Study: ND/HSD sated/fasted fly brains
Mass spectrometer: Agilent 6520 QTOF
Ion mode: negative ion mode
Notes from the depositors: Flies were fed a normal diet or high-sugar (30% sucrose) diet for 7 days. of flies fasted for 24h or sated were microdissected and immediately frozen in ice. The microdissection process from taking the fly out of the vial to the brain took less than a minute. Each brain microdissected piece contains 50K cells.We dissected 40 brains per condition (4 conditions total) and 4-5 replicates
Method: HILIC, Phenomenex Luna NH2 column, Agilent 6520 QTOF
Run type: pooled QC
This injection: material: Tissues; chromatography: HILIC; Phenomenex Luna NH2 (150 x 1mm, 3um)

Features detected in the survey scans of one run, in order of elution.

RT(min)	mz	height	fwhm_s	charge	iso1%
22.08	364.889	9.1e2	25	-	-
22.10	416.872	7.1e2	32	-	-
22.13	59.015	8.7e2	8	-	-
22.13	255.232	8.6e2	37	-	-
22.17	173.077	1.0e3	14	-	-
22.18	479.887	1.9e3	12	1	24
22.18	416.865	9.5e2	12	-	-
22.18	176.979	6.9e2	6	-	-
22.20	227.944	2.1e3	9	-	-
22.20	557.868	1.1e3	11	-	-
22.20	324.932	1.1e3	11	-	-
22.20	419.920	7.3e2	8	-	-
22.22	149.968	1.7e3	8	-	-
22.22	78.960	1.5e3	12	-	-
22.22	1030.010	1.0e3	9	-	-
22.22	497.898	8.6e2	13	-	-
22.22	371.865	7.9e2	13	-	-
22.23	880.021	1.6e3	39	-	-
22.23	358.877	1.1e3	23	-	-
22.23	259.923	9.7e2	8	-	-
22.23	176.983	8.5e2	21	-	-
22.23	255.234	8.1e2	22	-	-
22.23	983.999	7.8e2	11	-	-
22.23	383.899	6.9e2	12	-	-
22.25	257.925	1.5e3	124	-	-
22.25	198.951	7.3e2	15	-	-
22.25	402.911	7.2e2	12	-	-
22.27	176.933	1.2e3	17	-	-
22.27	150.938	1.0e3	37	-	-
22.27	114.927	1.0e3	19	-	-
22.27	287.912	9.7e2	7	-	-
22.27	137.937	7.9e2	10	-	-
22.27	283.264	7.3e2	27	-	-
22.28	372.859	1.0e3	11	-	-
22.30	457.828	1.0e3	9	-	-
22.30	477.836	7.1e2	17	-	-
22.32	416.871	9.6e2	20	-	-
22.32	314.892	8.5e2	9	-	-
22.32	176.046	7.2e2	9	-	-
22.33	343.993	1.0e3	8	-	-
22.33	374.852	7.6e2	12	-	-
22.33	520.845	6.8e2	24	-	-
22.35	191.020	1.3e3	36	-	-
22.35	413.825	1.1e3	7	-	-
22.35	533.811	9.4e2	25	-	-
22.35	413.875	8.4e2	11	-	-
22.38	457.833	9.7e2	40	-	-
22.38	371.869	8.3e2	13	-	-
22.38	276.925	6.9e2	9	-	-
22.40	257.922	1.7e3	4	-	-
22.42	330.899	1.2e3	8	-	-
22.42	399.860	8.7e2	35	-	-
22.42	306.074	8.1e2	19	-	-
22.42	287.915	7.3e2	21	-	-
22.42	456.963	7.1e2	11	-	-
22.45	255.230	9.9e2	11	-	-
22.47	536.806	1.4e3	48	-	-
22.47	212.913	1.1e3	35	-	-
22.47	477.842	7.2e2	14	-	-
22.50	519.849	9.1e2	52	-	-
22.52	311.903	1.2e3	42	-	-
22.52	638.778	9.0e2	13	-	-
22.53	457.829	1.1e3	10	-	-
22.53	176.983	6.7e2	5	-	-
22.57	343.992	1.5e3	10	-	-
22.57	137.937	1.4e3	32	-	-
22.57	254.958	8.6e2	39	-	-
22.58	214.914	1.6e3	75	-	-
22.60	288.909	1.7e3	43	-	-
22.62	416.867	9.2e2	15	-	-
22.62	519.845	8.8e2	10	-	-
22.63	254.905	1.2e3	7	-	-
22.63	379.908	6.9e2	30	-	-
22.63	560.805	6.9e2	13	-	-
22.65	114.928	9.0e2	11	-	-
22.67	580.816	9.5e2	20	-	-
22.67	260.917	9.4e2	7	-	-
22.68	612.786	9.9e2	41	-	-
22.68	432.830	9.3e2	19	-	-
22.68	408.875	8.7e2	25	-	-
22.68	456.964	7.3e2	34	-	-
22.68	94.981	7.3e2	13	-	-
22.70	504.000	1.3e3	12	-	-
22.72	440.039	1.8e3	13	-	-
22.72	343.996	1.6e3	83	-	-
22.72	330.899	1.5e3	5	-	-
22.72	374.857	8.5e2	17	-	-
22.72	350.852	7.3e2	28	-	-
22.73	427.023	1.6e3	11	-	-
22.73	519.022	1.1e3	13	-	-
22.73	186.975	1.0e3	27	-	-
22.73	477.838	9.5e2	16	-	-
22.73	235.918	9.1e2	45	-	-
22.73	291.087	7.2e2	14	-	-
22.73	152.930	6.8e2	17	-	-
22.75	448.003	1.0e3	12	-	-
22.75	463.025	1.0e3	13	-	-
22.75	301.011	8.2e2	13	-	-
22.77	354.854	1.1e3	50	-	-
22.77	212.914	1.0e3	29	-	-
22.77	463.977	8.3e2	9	-	-
22.77	313.894	7.6e2	33	-	-
22.78	252.924	1.8e3	203	-	-
22.78	390.867	1.4e3	25	-	-
22.78	596.805	7.5e2	10	-	-
22.78	595.788	7.4e2	11	-	-
22.80	477.845	8.3e2	7	-	-
22.80	208.071	8.1e2	28	-	-
22.83	176.048	9.2e2	13	-	-
22.83	353.858	8.7e2	41	-	-
22.87	518.034	7.7e2	9	-	-
22.88	260.920	1.1e3	17	-	-
22.88	413.876	1.0e3	9	-	-
22.88	553.816	8.6e2	21	-	-
22.88	332.885	7.2e2	16	-	-
22.90	416.870	1.2e3	42	-	-
22.90	186.978	9.5e2	8	-	-
22.92	358.880	1.2e3	70	-	-
22.92	233.042	7.3e2	8	-	-
22.93	330.903	1.6e3	30	-	-
22.93	176.980	8.6e2	32	-	-
22.93	344.075	7.0e2	25	-	-
22.95	595.013	6.8e2	20	-	-
22.97	371.870	1.1e3	32	-	-
23.00	517.037	2.1e3	26	-	-
23.00	214.911	1.7e3	8	-	-
23.00	288.910	1.7e3	17	-	-
23.00	537.804	6.9e2	15	-	-
23.00	657.792	6.9e2	73	-	-
23.02	134.975	7.6e2	6	-	-
23.02	276.878	7.4e2	9	-	-
23.03	343.073	2.2e3	26	-	-
23.03	380.907	1.2e3	28	-	-
23.03	176.930	1.2e3	14	-	-
23.03	442.869	8.7e2	47	-	-
23.05	441.872	1.0e3	42	-	-
23.05	518.040	9.4e2	20	-	-
23.05	216.920	7.6e2	16	-	-
23.07	374.852	1.1e3	30	-	-
23.07	152.933	7.2e2	16	-	-
23.08	275.880	7.4e2	36	-	-
23.10	98.952	1.4e3	37	-	-
23.10	691.977	7.1e2	28	-	-
23.10	372.966	7.0e2	11	-	-
23.15	580.813	1.2e3	47	1	34
23.15	350.852	6.8e2	38	-	-
23.17	338.986	1.9e3	12	-	-
23.17	272.880	1.7e3	47	-	-
23.17	554.819	1.1e3	18	-	-
23.17	134.971	7.9e2	13	-	-
23.18	345.009	2.1e3	10	-	-
23.18	314.888	1.5e3	30	-	-
23.18	490.801	1.4e3	65	-	-
23.20	196.909	1.3e3	8	-	-
23.20	255.235	8.2e2	32	-	-
23.20	233.041	7.7e2	10	-	-
23.20	276.879	7.0e2	18	-	-
23.20	431.835	6.8e2	77	-	-
23.22	260.919	1.5e3	119	-	-
23.23	311.903	1.3e3	47	-	-
23.23	413.874	1.1e3	13	-	-
23.23	141.016	7.4e2	14	-	-
23.25	288.909	2.1e3	123	-	-
23.25	306.078	8.6e2	30	-	-
23.27	1000.925	1.1e3	148	-	-
23.27	150.938	1.1e3	31	-	-
23.28	520.846	1.1e3	64	-	-
23.28	435.082	7.6e2	25	-	-
23.28	630.797	6.8e2	41	-	-
23.32	114.926	1.0e3	58	-	-
23.32	165.135	6.7e2	37	-	-
23.33	196.904	1.3e3	8	-	-
23.33	155.060	9.8e2	93	-	-
23.33	295.889	8.2e2	19	-	-
23.35	314.896	8.4e2	8	-	-
23.35	216.918	8.1e2	12	-	-
23.35	152.931	7.5e2	24	-	-
23.35	198.955	7.0e2	12	-	-
23.35	319.886	6.9e2	27	-	-
23.37	442.869	1.0e3	22	-	-
23.37	121.130	7.5e2	65	-	-
23.37	287.912	7.3e2	51	-	-
23.37	236.914	7.0e2	26	-	-
23.38	374.850	9.8e2	7	-	-
23.38	255.232	8.1e2	19	-	-
23.38	216.914	7.7e2	15	-	-
23.40	499.840	9.1e2	65	-	-
23.40	233.045	9.0e2	19	-	-
23.40	502.835	7.5e2	29	-	-
23.42	637.787	8.3e2	64	-	-
23.42	560.808	7.7e2	11	-	-
23.43	308.506	1.5e3	11	-	-
23.43	657.788	8.3e2	26	-	-
23.43	235.917	7.1e2	11	-	-
23.45	230.531	2.0e3	12	-	-
23.45	462.066	1.8e3	14	-	-
23.45	196.909	1.3e3	11	-	-
23.45	353.857	1.3e3	64	-	-
23.45	134.972	9.9e2	20	-	-
23.45	276.880	8.0e2	58	-	-
23.47	214.914	2.0e3	110	-	-
23.47	330.901	1.4e3	10	-	-
23.48	311.902	1.3e3	57	-	-
23.50	332.884	8.1e2	8	-	-
23.52	378.990	1.2e3	70	-	-
23.53	656.789	1.5e3	19	-	-
23.53	314.895	1.2e3	17	-	-
23.53	596.811	9.9e2	28	-	-
23.53	640.782	7.6e2	30	-	-
23.55	442.872	9.3e2	22	-	-
23.55	551.819	7.1e2	6	-	-
23.57	313.897	8.5e2	32	-	-
23.57	350.855	7.9e2	44	-	-
23.57	554.815	7.7e2	30	1	53
23.58	272.879	1.4e3	13	-	-
23.58	186.975	1.3e3	59	-	-
23.58	330.906	1.2e3	6	-	-
23.58	254.955	8.8e2	39	-	-
23.60	658.787	7.3e2	38	-	-
23.62	492.800	7.5e2	23	-	-
23.62	248.870	6.7e2	25	-	-
23.65	275.880	7.8e2	27	-	-
23.68	413.857	1.3e3	12	-	-
23.68	1030.012	8.6e2	69	-	-
23.70	760.767	7.7e2	90	-	-
23.70	233.042	6.8e2	6	-	-
23.72	272.881	1.3e3	24	-	-
23.72	176.045	9.8e2	50	-	-
23.72	255.235	8.6e2	9	-	-
23.72	560.803	8.6e2	37	-	-
23.72	478.833	7.1e2	18	-	-
23.73	198.957	8.1e2	17	-	-
23.75	364.889	1.2e3	102	-	-
23.75	306.077	9.2e2	28	-	-
23.77	371.868	1.3e3	140	-	-
23.78	700.795	7.2e2	66	1	70
23.78	235.919	7.1e2	14	-	-
23.80	138.939	1.5e3	200	-	-
23.80	150.937	1.0e3	23	-	-
23.80	255.231	7.6e2	11	-	-
23.82	196.906	1.4e3	8	-	-
23.83	287.912	1.1e3	9	-	-
23.83	270.928	8.3e2	15	-	-
23.85	596.804	9.6e2	16	-	-
23.85	208.069	7.1e2	37	-	-
23.87	276.927	7.0e2	10	-	-
23.90	390.868	1.5e3	91	-	-
23.90	442.017	1.2e3	12	-	-
23.90	339.896	1.0e3	62	-	-
23.92	212.915	1.1e3	33	-	-
23.92	452.825	7.2e2	18	-	-
23.92	248.972	6.8e2	9	-	-
23.93	807.994	7.0e2	5	-	-
23.95	150.937	7.0e2	8	-	-
23.98	441.872	1.4e3	74	-	-
23.98	330.848	8.3e2	11	-	-
23.98	550.767	8.1e2	60	-	-
24.00	114.926	1.4e3	41	-	-
24.00	516.807	7.7e2	10	-	-
24.00	716.761	7.5e2	52	-	-
24.00	233.044	7.2e2	10	-	-
24.00	275.881	7.1e2	14	-	-
24.00	614.783	7.0e2	69	-	-
24.00	306.073	6.8e2	12	-	-
24.02	272.883	1.3e3	4	-	-
24.03	198.955	7.9e2	21	-	-
24.07	431.834	7.3e2	64	-	-
24.10	295.889	6.8e2	31	-	-
24.12	520.846	1.4e3	39	-	-
24.12	477.839	1.3e3	86	-	-
24.12	272.880	1.1e3	23	-	-
24.12	655.793	9.3e2	69	-	-
24.13	380.904	1.6e3	86	-	-
24.13	196.904	1.2e3	8	-	-
24.13	314.898	1.1e3	7	-	-
24.15	176.931	1.5e3	63	-	-
24.15	596.814	9.9e2	20	-	-
24.15	196.932	7.9e2	10	-	-
24.15	1000.912	7.9e2	5	-	-
24.17	427.006	1.4e3	16	-	-
24.17	196.911	1.3e3	9	-	-
24.17	413.877	1.0e3	11	-	-
24.17	595.795	9.3e2	19	-	-
24.17	478.839	7.0e2	10	-	-
24.18	354.855	1.3e3	84	-	-
24.18	314.892	1.2e3	12	-	-
24.18	332.881	9.6e2	5	-	-
24.18	150.940	9.3e2	16	-	-
24.20	295.885	7.6e2	9	-	-
24.20	275.878	7.0e2	10	-	-
24.22	186.975	1.3e3	45	-	-
24.23	442.870	1.1e3	21	-	-
24.23	276.931	7.4e2	8	-	-
24.25	392.859	8.1e2	21	-	-
24.27	413.825	1.3e3	15	-	-
24.27	639.782	1.0e3	103	-	-
24.28	700.796	7.4e2	25	-	-
24.28	143.107	7.2e2	78	-	-
24.30	358.880	1.5e3	65	-	-
24.30	596.803	9.5e2	31	1	55
24.30	253.020	7.8e2	23	-	-
24.30	275.881	7.8e2	27	-	-
24.30	208.067	7.0e2	13	-	-
24.32	560.806	8.7e2	42	-	-
24.32	332.889	7.9e2	8	-	-
24.33	372.863	1.9e3	222	-	-
24.33	150.937	8.9e2	8	-	-
24.33	287.909	8.0e2	8	-	-
24.33	984.008	7.1e2	16	-	-
24.35	430.834	2.1e3	165	-	-
24.35	655.793	9.8e2	69	-	-
24.37	196.906	1.3e3	5	-	-
24.38	579.816	2.0e3	124	-	-
24.38	499.842	1.2e3	65	-	-
24.38	254.956	8.7e2	23	-	-
24.40	390.869	1.2e3	23	-	-
24.40	761.766	7.0e2	61	-	-
24.40	640.786	6.9e2	8	-	-
24.43	517.852	2.0e3	115	-	-
24.43	560.811	8.0e2	7	-	-
24.43	501.841	7.8e2	7	-	-
24.47	141.017	8.6e2	21	-	-
24.47	551.813	7.1e2	47	-	-
24.48	138.939	1.4e3	17	-	-
24.48	197.042	1.1e3	7	-	-
24.48	596.810	1.0e3	7	-	-
24.48	150.941	9.8e2	8	-	-
24.52	580.814	1.5e3	80	-	-
24.52	254.954	1.0e3	9	-	-
24.52	595.787	8.7e2	6	-	-
24.52	379.905	7.3e2	9	-	-
24.52	198.955	7.1e2	14	-	-
24.53	639.787	1.0e3	7	-	-
24.53	637.786	8.8e2	74	-	-
24.57	134.972	1.2e3	107	-	-
24.57	313.898	9.4e2	39	-	-
24.57	59.015	9.1e2	22	-	-
24.58	577.819	1.9e3	128	-	-
24.58	311.903	1.6e3	38	-	-
24.58	197.039	1.1e3	81	-	-
24.58	295.885	7.8e2	10	-	-
24.58	491.804	7.6e2	29	-	-
24.60	192.903	2.3e3	267	-	-
24.60	1000.925	1.3e3	114	-	-
24.60	353.856	1.3e3	40	-	-
24.60	378.990	9.3e2	39	-	-
24.62	441.869	1.4e3	19	-	-
24.62	379.909	9.4e2	153	-	-
24.62	332.886	8.6e2	4	-	-
24.63	390.866	1.3e3	33	-	-
24.63	596.817	1.1e3	5	-	-
24.63	595.798	7.9e2	9	-	-
24.63	276.880	7.2e2	28	-	-
24.65	580.817	1.3e3	13	-	-
24.65	553.818	1.2e3	105	-	-
24.65	701.794	7.0e2	37	-	-
24.67	1002.922	1.1e3	59	-	-
24.67	400.860	7.3e2	41	-	-
24.68	622.821	9.4e2	167	-	-
24.70	700.799	7.6e2	18	-	-
24.72	254.957	9.6e2	18	-	-
24.73	537.806	9.6e2	116	-	-
24.73	176.979	9.5e2	39	-	-
24.73	452.825	7.8e2	18	-	-
24.73	276.932	7.2e2	23	-	-
24.73	141.017	7.1e2	19	-	-
24.75	196.909	1.3e3	8	-	-
24.75	699.786	7.5e2	32	-	-
24.77	380.902	1.3e3	10	-	-
24.77	374.858	1.2e3	19	-	-
24.78	596.811	1.2e3	18	-	-
24.78	233.042	9.4e2	13	-	-
24.78	208.068	8.1e2	25	-	-
24.78	672.754	8.0e2	21	-	-
24.80	478.835	8.6e2	46	-	-
24.80	516.801	7.8e2	10	-	-
24.82	138.937	1.6e3	162	-	-
24.82	374.855	1.2e3	45	-	-
24.82	499.840	1.2e3	68	-	-
24.82	339.897	9.7e2	20	-	-
24.82	168.963	7.5e2	48	-	-
24.83	208.071	7.7e2	13	-	-
24.85	176.045	1.1e3	101	-	-
24.86	838.744	7.1e2	147	-	-
24.86	276.930	6.8e2	7	-	-
24.88	759.772	6.7e2	14	-	-
24.90	176.933	1.6e3	18	-	-
24.90	212.914	1.3e3	29	-	-
24.91	260.921	1.5e3	7	-	-
24.93	358.882	1.4e3	18	-	-
24.93	254.959	9.4e2	12	-	-
24.93	253.020	9.1e2	9	-	-
24.95	502.833	6.8e2	11	-	-
24.96	150.939	1.2e3	61	-	-
24.96	314.893	1.1e3	17	-	-
24.96	640.780	7.7e2	33	-	-
24.96	313.895	7.3e2	15	-	-
24.96	392.854	6.8e2	22	-	-
24.98	596.802	9.8e2	10	-	-
24.98	270.928	9.0e2	10	-	-
